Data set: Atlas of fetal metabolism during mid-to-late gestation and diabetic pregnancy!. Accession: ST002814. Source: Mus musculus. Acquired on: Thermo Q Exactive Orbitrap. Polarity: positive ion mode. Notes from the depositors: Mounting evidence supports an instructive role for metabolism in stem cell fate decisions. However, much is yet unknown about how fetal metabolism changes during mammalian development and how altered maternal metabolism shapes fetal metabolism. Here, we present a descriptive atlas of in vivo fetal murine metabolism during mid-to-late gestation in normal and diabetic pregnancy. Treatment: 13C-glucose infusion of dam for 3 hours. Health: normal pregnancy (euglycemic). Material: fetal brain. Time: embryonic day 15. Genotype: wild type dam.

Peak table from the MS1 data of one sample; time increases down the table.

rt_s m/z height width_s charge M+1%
1121 590.7775 3.9e4 17 - -
1121 628.7330 2.6e4 17 - -
1121 406.8393 2.5e4 28 - -
1121 728.6886 1.9e4 14 - -
1121 828.6441 1.5e4 14 - -
1121 124.9436 1.4e4 34 - -
1121 404.7767 1.1e4 42 - -
1121 246.8813 7.7e3 17 - -
1124 282.8388 1.6e5 31 - -
1124 444.7950 5.4e4 31 - -
1124 606.7513 5.4e4 34 - -
1124 80.9542 4.9e4 38 - -
1124 382.7947 4.4e4 31 - -
1124 644.7072 3.7e4 31 - -
1124 506.7953 3.0e4 31 - -
1124 160.9548 2.7e4 34 - -
1124 744.6627 2.6e4 42 1 42
1124 446.7928 1.6e4 27 - -
1124 94.9256 1.4e4 20 - -
1124 806.6624 1.4e4 38 - -
1124 384.7927 1.3e4 27 - -
1124 160.9100 9.3e3 27 - -
1124 682.6621 9.1e3 62 - -
1128 122.9455 1.6e5 38 - -
1128 544.7513 2.7e4 27 - -
1128 160.9080 2.7e4 31 - -
1128 212.0623 2.6e4 34 - -
1128 222.9013 2.5e4 24 - -
1128 346.8370 2.0e4 28 - -
1128 844.6190 1.8e4 38 - -
1128 608.7494 1.8e4 31 - -
1128 646.7050 1.4e4 38 - -
1128 691.6799 1.4e4 35 - -
1128 626.7244 1.3e4 27 - -
1128 482.7511 1.3e4 31 - -
1128 946.5722 1.3e4 24 - -
1128 944.5738 1.3e4 34 - -
1128 782.6165 1.2e4 59 - -
1128 846.6168 1.2e4 31 - -
1128 683.6932 1.1e4 34 - -
1128 81.9883 1.1e4 24 - -
1128 634.7147 1.1e4 34 - -
1128 633.7154 1.1e4 34 - -
1128 766.6427 9.6e3 27 - -
1128 783.6486 8.1e3 31 - -
1128 591.7243 7.1e3 52 - -
1131 360.8128 2.2e5 24 - -
1131 322.8571 2.1e5 27 - -
1131 218.8654 1.2e5 27 - -
1131 234.8393 1.1e5 24 - -
1131 460.7688 1.1e5 27 - -
1131 79.9902 1.0e5 24 - -
1131 243.9800 9.8e4 38 - -
1131 622.7251 9.6e4 31 1 13
1131 300.8107 8.8e4 24 - -
1131 422.8132 8.7e4 24 - -
1131 522.7692 7.6e4 24 - -
1131 262.8550 7.0e4 27 - -
1131 440.7849 6.6e4 21 - -
1131 176.8134 5.9e4 20 - -
1131 362.8106 5.6e4 24 - -
1131 232.0398 5.4e4 66 - -
1131 414.7429 5.2e4 24 - -
1131 478.7410 4.7e4 24 - -
1131 176.8830 4.6e4 24 - -
1131 354.7788 4.5e4 24 - -
1131 172.9191 4.2e4 72 - -
1131 324.8548 3.9e4 27 - -
1131 462.7666 3.7e4 27 - -
1131 338.8052 3.5e4 34 - -
1131 284.8369 3.4e4 31 - -
1131 722.6803 3.2e4 31 - -
1131 254.8644 2.7e4 69 - -
1131 524.7673 2.6e4 27 - -
1131 98.9261 2.3e4 27 - -
1131 280.8270 2.1e4 21 - -
1131 824.6362 2.1e4 24 - -
1131 198.8981 2.1e4 27 - -
1131 421.1722 2.1e4 72 - -
1131 400.7668 2.1e4 24 - -
1131 164.8973 2.0e4 31 - -
1131 838.6108 1.9e4 31 - -
1131 706.7066 1.9e4 27 - -
1131 724.6802 1.8e4 34 1 54
1131 245.9783 1.7e4 31 - -
1131 356.7767 1.6e4 24 - -
1131 372.7508 1.4e4 17 - -
1131 318.7826 1.4e4 17 - -
1131 598.6801 1.3e4 45 - -
1131 792.6360 1.3e4 24 - -
1131 178.8095 1.3e4 21 - -
1131 734.6707 1.3e4 28 - -
1131 649.6891 1.3e4 31 - -
1131 350.0061 1.2e4 31 - -
1131 240.8860 1.2e4 24 - -
1131 340.8031 1.2e4 17 - -
1131 112.9313 1.2e4 65 - -
1131 176.9069 1.1e4 27 - -
1131 619.6884 1.1e4 38 - -
1131 351.0982 1.1e4 27 - -
